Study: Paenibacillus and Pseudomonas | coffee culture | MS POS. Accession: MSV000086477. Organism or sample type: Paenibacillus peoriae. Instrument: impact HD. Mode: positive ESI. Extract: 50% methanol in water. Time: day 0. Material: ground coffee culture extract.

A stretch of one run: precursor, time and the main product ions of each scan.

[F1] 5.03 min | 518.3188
strong (>30%): 184.044 459.242
medium (5-30%): 104.064 124.960 146.946 313.258 460.246 518.320
weak (<5%): 86.049 105.069 174.024 185.047 195.061 314.262 339.274 415.215 461.252 515.330

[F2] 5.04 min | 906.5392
strong (>30%): 906.540
medium (5-30%): 182.089 249.139 295.185 320.146 475.321 477.301 576.371
weak (<5%): 184.044 250.141 362.234 366.265 394.261 476.328 478.309 496.333 588.415 647.414

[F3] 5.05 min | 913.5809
strong (>30%): 913.582
medium (5-30%): 496.336
weak (<5%): 120.041 184.045 195.059 253.170 320.143 366.265 477.303 479.355 497.337 518.321 592.442 800.491 801.494 910.493 910.540 911.554

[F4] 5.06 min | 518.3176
strong (>30%): 184.044 459.241
medium (5-30%): 86.049 104.063 146.947 313.258 460.244 518.316
weak (<5%): 124.961 174.023 176.039 191.053 195.060 277.208 314.263 461.249 473.193 474.193

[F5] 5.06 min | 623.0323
strong (>30%): 540.003 558.017 623.032
medium (5-30%): 195.059 331.942 351.951 393.961 413.966 415.966 455.980 475.986 477.981 541.004
weak (<5%): 184.045 291.919 457.980 493.990 621.345

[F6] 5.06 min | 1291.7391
strong (>30%): 1291.740
weak (<5%): 184.045 388.217 496.336 518.316 544.339 571.325 669.401 670.400 688.406 689.416 758.455 759.458 760.452 760.503 872.536 873.531 1289.725

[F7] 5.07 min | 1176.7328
strong (>30%): 394.259 477.299 576.374 665.426 666.427 778.515
medium (5-30%): 182.089 295.186 478.300 491.288 495.315 496.324 577.379 583.341 590.356 594.381 779.516 891.602

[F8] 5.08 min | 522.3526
strong (>30%): 184.044
medium (5-30%): 104.064 124.960 185.048 522.353
weak (<5%): 86.049 105.067 186.049 258.090 339.277 504.341

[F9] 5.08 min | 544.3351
strong (>30%): 485.259
medium (5-30%): 104.064 146.947 339.276 340.279 486.262 544.335
weak (<5%): 86.049 105.067 164.959 176.961 361.260 441.230 461.198 462.196 483.242 487.264

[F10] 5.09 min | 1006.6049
strong (>30%): 1006.606
weak (<5%): 104.064 184.043 275.118 388.212 438.283 457.200 485.254 522.351 523.356 544.336 570.325 571.323 572.326 573.356 893.521 894.528 1004.592

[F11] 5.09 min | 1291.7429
strong (>30%): 1291.741
medium (5-30%): 104.063 522.353 523.355 544.334
weak (<5%): 275.121 485.254 488.289 518.315 545.338 571.342 576.379 670.391 759.445 780.483 985.618 1288.739 1289.720

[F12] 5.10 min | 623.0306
strong (>30%): 477.984 540.003 558.013 623.033
medium (5-30%): 104.063 331.941 351.949 393.961 413.967 415.962 455.981 461.198 475.986 478.984 485.258 541.006 544.340 559.010

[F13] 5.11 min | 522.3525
strong (>30%): 184.044
medium (5-30%): 86.049 104.063 124.961 185.047 522.352
weak (<5%): 105.068 258.090 339.277 504.342 505.346

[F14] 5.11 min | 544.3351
strong (>30%): 485.259
medium (5-30%): 104.063 146.946 339.277 461.198 462.201 486.259 544.335
weak (<5%): 86.049 160.045 164.958 176.960 195.058 340.276 483.243 487.262 541.315 542.299

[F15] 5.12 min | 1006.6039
strong (>30%): 1006.604
weak (<5%): 195.060 249.138 295.196 347.184 377.173 522.349 523.359 544.336 570.320 571.332 641.406 669.391 893.506 1002.589 1003.579 1004.581 1004.636

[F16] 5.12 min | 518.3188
strong (>30%): 184.044 459.242
medium (5-30%): 86.049 104.064 124.961 146.946 313.261 460.246 473.194 518.320
weak (<5%): 105.066 163.004 185.046 258.096 314.259 339.278 474.197 504.342

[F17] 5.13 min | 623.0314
strong (>30%): 477.984 540.005 558.012 623.033
medium (5-30%): 351.947 393.962 413.967 415.965 455.978 461.199 475.984 478.980 541.008
weak (<5%): 195.058 331.937 333.940 353.941

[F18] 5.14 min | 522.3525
strong (>30%): 184.044
medium (5-30%): 86.049 104.063 124.961 185.047 522.352
weak (<5%): 258.088 339.276 460.242 461.200 504.343

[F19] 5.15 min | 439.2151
strong (>30%): 176.962 439.214
weak (<5%): 98.939 107.040 149.026 160.041 164.014 195.062 339.274 371.123 436.249 437.178 437.233

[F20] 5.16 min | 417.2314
strong (>30%): 98.939 154.976 263.218
medium (5-30%): 81.021 93.023 95.040 107.043 109.059 121.061 123.077 133.064 137.097 149.098 175.117 195.061 245.204
weak (<5%): 96.042 264.218

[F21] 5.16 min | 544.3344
strong (>30%): 461.199 485.259
medium (5-30%): 104.064 146.945 195.061 339.277 462.200 483.246 486.262 544.333
weak (<5%): 161.063 340.279 441.233 463.199 484.263 541.257 542.241 542.291

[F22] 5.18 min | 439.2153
strong (>30%): 176.962 439.215
medium (5-30%): 154.977 195.060 339.278 437.197
weak (<5%): 107.042 110.018 119.047 194.978 209.137 264.094 320.243 325.200 360.114 437.292

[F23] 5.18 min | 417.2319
strong (>30%): 98.939 154.976
medium (5-30%): 79.004 81.021 93.023 95.039 109.058 119.045 123.080 133.066 135.079 147.081 149.097 175.117 195.062 245.201 263.219 415.214

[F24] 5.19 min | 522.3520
strong (>30%): 184.044
medium (5-30%): 104.064 124.961 522.351
weak (<5%): 86.049 185.048 195.060 258.091 339.274 437.204 460.250 461.197 462.209 504.342 505.344 519.267 520.263 520.337

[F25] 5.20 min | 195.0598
strong (>30%): 138.029
medium (5-30%): 83.012 110.029 123.003 139.032 195.060
weak (<5%): 68.993 108.997 111.014 111.030

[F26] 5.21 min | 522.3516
strong (>30%): 184.044
medium (5-30%): 104.064 185.047 522.354
weak (<5%): 86.050 124.961 186.047 195.060 258.091 339.275 437.196 460.245 461.188 462.216 504.341 519.254 520.248 520.344

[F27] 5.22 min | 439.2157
strong (>30%): 176.961 437.199 439.216
medium (5-30%): 98.937 107.923 124.898 172.992 195.056 265.235 325.193 339.276 340.286 355.195 436.300
weak (<5%): 111.040 160.044 414.224 415.151

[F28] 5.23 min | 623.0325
strong (>30%): 540.004 623.032
medium (5-30%): 195.058 331.944 351.946 393.957 413.967 415.963 455.983 475.988 477.982 541.007 558.014
weak (<5%): 289.928

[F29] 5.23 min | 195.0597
strong (>30%): 138.029
medium (5-30%): 83.012 110.029 123.003 139.032 195.060
weak (<5%): 68.993 108.997 111.013

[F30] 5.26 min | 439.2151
strong (>30%): 437.196 439.213
medium (5-30%): 98.940 121.060 124.898 154.978 176.961 195.062 275.110 325.194 339.275
weak (<5%): 80.985 81.020 138.034 172.982 199.047 265.231 340.277

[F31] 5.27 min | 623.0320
strong (>30%): 540.003 558.014 623.033
medium (5-30%): 195.060 331.942 351.947 353.942 393.961 413.967 415.965 455.980 475.987 477.982 541.002
weak (<5%): 184.043 289.923 411.977 457.978

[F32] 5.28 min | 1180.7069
strong (>30%): 1180.707
weak (<5%): 184.047 195.059 295.182 296.180 461.205 477.300 478.304 576.366 577.379 648.409 758.466 760.495 761.493 1110.668 1177.680 1178.478 1178.697

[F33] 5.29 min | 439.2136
strong (>30%): 437.197 439.214
medium (5-30%): 154.974 160.043 176.963 195.058
weak (<5%): 95.003 110.029 124.895 130.045 134.965 160.947 163.048 209.140 245.105 247.133 339.281 437.309

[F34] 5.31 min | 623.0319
strong (>30%): 477.984 540.002 558.015 623.035
medium (5-30%): 195.061 331.937 351.948 393.963 413.967 415.962 455.980 457.981 461.199 475.989 541.003
weak (<5%): 373.955 395.958 478.976

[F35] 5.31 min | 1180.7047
strong (>30%): 1180.707
weak (<5%): 195.060 296.189 410.176 437.194 461.196 477.294 477.327 478.311 576.372 577.376 578.364 648.422 669.411 975.025 1176.679 1177.499 1178.676

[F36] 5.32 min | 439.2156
strong (>30%): 437.196 439.212
medium (5-30%): 176.963
weak (<5%): 83.038 95.998 98.938 124.897 134.966 138.033 154.974 155.043 195.057 243.113

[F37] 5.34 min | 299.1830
strong (>30%): 105.027 107.043 119.046 145.066 169.070 191.079 225.140 253.175 299.182
medium (5-30%): 121.061 131.049 133.061 134.964 147.082 163.079 183.087 197.105 226.143

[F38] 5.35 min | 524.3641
strong (>30%): 184.044
medium (5-30%): 124.962 185.046 195.057 437.197
weak (<5%): 86.050 104.065 134.964 138.028 160.043 186.046 227.058 337.261 438.193 439.195 444.197 521.275 522.359

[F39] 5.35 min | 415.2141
strong (>30%): 176.963 415.213
medium (5-30%): 81.021 95.040 98.941 154.977 175.118 195.058 263.217 301.197 413.257 413.317
weak (<5%): 105.026 109.057

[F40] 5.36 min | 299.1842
strong (>30%): 105.027 119.045 145.066 169.070 191.078 225.139 299.183
medium (5-30%): 107.043 131.048 146.070 157.068 159.084 163.079 183.089 197.106 226.143 243.117 253.173

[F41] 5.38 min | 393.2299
strong (>30%): 98.940 154.977
medium (5-30%): 83.037 95.040 95.999 109.059 155.991 156.983 191.080 195.056 225.138 299.187 300.186 391.175 391.237 393.233
weak (<5%): 378.073

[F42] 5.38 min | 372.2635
strong (>30%): 87.992 115.994 134.007
medium (5-30%): 73.972 85.052 95.040 95.998 116.998 123.078 195.059 256.244 316.168 370.150

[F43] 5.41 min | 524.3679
strong (>30%): 184.044
medium (5-30%): 104.063 524.367
weak (<5%): 86.049 105.067 124.961 185.048 195.060 258.090 341.291 437.199 506.357 507.361

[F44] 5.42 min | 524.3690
strong (>30%): 184.044
medium (5-30%): 104.064 124.961 185.046 524.366
weak (<5%): 86.048 105.068 134.965 166.031 195.057 258.092 341.292 342.296 437.192 506.360 507.358 521.258 522.292

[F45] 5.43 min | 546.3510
strong (>30%): 146.947 487.275
medium (5-30%): 86.049 104.062 162.022 163.007 174.023 193.064 195.059 269.089 341.292 346.260 437.201 463.212 464.216 485.261 488.276 546.349

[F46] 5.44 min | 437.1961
strong (>30%): 437.198
medium (5-30%): 435.281
weak (<5%): 81.020 96.002 98.939 160.988 176.959 195.063 308.142 435.169 435.218

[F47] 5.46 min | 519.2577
strong (>30%): 517.366 519.257
medium (5-30%): 184.044 437.196
weak (<5%): 61.026 95.005 104.063 124.959 195.055 307.100 337.085 349.167 438.197 459.237 463.227 475.212 506.347 517.265

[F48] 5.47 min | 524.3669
strong (>30%): 184.044
medium (5-30%): 86.048 104.062 195.059 341.295 437.199 521.264 524.362
weak (<5%): 86.998 124.959 185.047 258.093 390.327 463.211 506.356 507.354 521.327 522.309

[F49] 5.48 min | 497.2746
strong (>30%): 497.276
medium (5-30%): 96.045 134.964 160.044 163.006 184.042 195.060 441.208 442.218 495.211 495.260 495.315
weak (<5%): 337.089

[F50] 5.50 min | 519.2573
strong (>30%): 519.258
medium (5-30%): 184.044 437.199 517.365
weak (<5%): 104.061 160.042 163.007 186.969 195.059 219.035 337.100 363.159 438.196 463.216 464.240 475.211 498.376 517.251

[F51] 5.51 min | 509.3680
strong (>30%): 195.059 509.369
medium (5-30%): 337.093
weak (<5%): 134.964 138.031 160.985 163.008 343.212 506.332 507.300 507.346

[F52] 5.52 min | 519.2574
strong (>30%): 519.257
medium (5-30%): 517.366
weak (<5%): 104.063 134.963 160.044 160.985 184.045 195.060 228.970 251.028 307.085 363.165 364.159 437.195 438.198 463.218 475.212 517.280

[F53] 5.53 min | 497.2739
strong (>30%): 441.207 497.276
medium (5-30%): 184.044 195.058 442.213
weak (<5%): 86.050 104.063 123.001 196.063 385.140 494.201 494.320 495.195 495.253 495.291 495.331

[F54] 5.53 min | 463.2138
strong (>30%): 463.212
medium (5-30%): 134.967 183.035 195.060 461.200
weak (<5%): 125.055 176.994 339.272 435.345 461.282

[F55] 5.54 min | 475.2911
strong (>30%): 251.025 307.094 363.160
medium (5-30%): 147.083 252.030 308.098 364.163 419.226 473.340
weak (<5%): 160.986 174.985 195.060 251.155 253.028 472.205 473.226 473.406

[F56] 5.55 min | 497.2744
strong (>30%): 497.275
medium (5-30%): 184.043 441.206 442.211
weak (<5%): 134.965 176.044 185.047 195.062 253.032 335.203 365.191 385.143 437.199 438.198 443.218 494.186 494.314 495.246

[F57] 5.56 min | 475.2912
strong (>30%): 251.025 307.094 363.160
medium (5-30%): 252.029 308.097 364.163 473.340
weak (<5%): 147.081 195.063 197.047 219.002 253.033 269.039 301.192 325.108 419.228 420.238 437.199

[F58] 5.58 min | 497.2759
strong (>30%): 497.275
medium (5-30%): 184.041 195.062 441.212
weak (<5%): 104.950 134.966 163.002 442.211

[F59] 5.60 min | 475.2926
strong (>30%): 251.025 307.092 363.159 473.340
medium (5-30%): 160.986 195.059 197.055 252.028 308.093 364.164
weak (<5%): 147.079 176.039 186.973 365.163 419.228 473.261

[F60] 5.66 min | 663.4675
strong (>30%): 663.467
medium (5-30%): 195.060
weak (<5%): 143.041 207.105 317.190 351.111 377.252 661.348

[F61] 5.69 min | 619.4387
strong (>30%): 540.001 619.438
medium (5-30%): 195.061 331.942 351.944 393.963 413.971 415.961 455.984 475.987 477.983 558.013
weak (<5%): 196.063 247.910 290.910 337.091 457.978 541.003

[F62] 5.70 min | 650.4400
strong (>30%): 184.044
medium (5-30%): 185.050 195.059 650.438
weak (<5%): 86.046 124.957 163.005 186.967 196.063 231.097 294.096 295.098 297.117 298.116 337.089 377.255 647.398 648.473

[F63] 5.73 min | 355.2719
strong (>30%): 355.269
medium (5-30%): 72.029 79.004 81.020 90.048 95.040 104.949 120.944 163.006 195.056 308.249 353.139 353.313
weak (<5%): 93.022 134.969 161.102 190.997 307.244

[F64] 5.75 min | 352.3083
strong (>30%): 72.030 90.045 104.949 307.246 352.308
medium (5-30%): 67.003 81.020 93.025 95.040 97.022 109.060 123.079 147.082 186.966 195.057 308.250 350.275
weak (<5%): 107.041

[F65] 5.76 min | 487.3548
strong (>30%): 487.353
medium (5-30%): 160.042 195.061 485.110
weak (<5%): 144.044 156.954 244.934 485.321

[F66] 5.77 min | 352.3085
strong (>30%): 72.030 90.044 307.247 352.308
medium (5-30%): 67.001 81.021 83.037 93.023 95.040 104.949 109.058 149.099 186.968 308.252
weak (<5%): 135.079 195.065 350.124 350.274

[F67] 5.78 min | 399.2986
strong (>30%): 399.299
medium (5-30%): 134.965 195.059 307.250
weak (<5%): 104.949 109.058 123.004 156.955 162.038 237.014 317.196

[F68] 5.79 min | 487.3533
strong (>30%): 487.357
medium (5-30%): 156.951 160.043 160.983 195.059
weak (<5%): 104.951 128.917 159.033 184.863

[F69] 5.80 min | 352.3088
strong (>30%): 72.030 90.045 104.949 307.246 352.309
medium (5-30%): 69.019 81.021 93.025 95.039 109.060 123.075 186.968 195.057 308.254 350.264
weak (<5%): 73.033 116.991 138.026

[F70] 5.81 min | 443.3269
strong (>30%): 443.327
medium (5-30%): 195.062 441.256
weak (<5%): 204.061

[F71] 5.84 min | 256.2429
strong (>30%): 256.243
medium (5-30%): 88.028 116.067
weak (<5%): 102.048 104.947 198.060

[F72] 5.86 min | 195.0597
strong (>30%): 138.029
medium (5-30%): 83.011 110.029 123.003 139.032 195.060
weak (<5%): 68.993 108.998 111.032

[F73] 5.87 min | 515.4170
strong (>30%): 160.042
medium (5-30%): 161.046 177.071 498.393
weak (<5%): 104.949 132.044 162.056 186.964 195.058 497.402 499.393 515.420

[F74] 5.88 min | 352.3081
strong (>30%): 104.948 307.249
medium (5-30%): 72.030 81.021 90.044 91.008 93.024 107.033 123.076 186.966 195.057 230.128 308.256 350.178 350.271 352.312
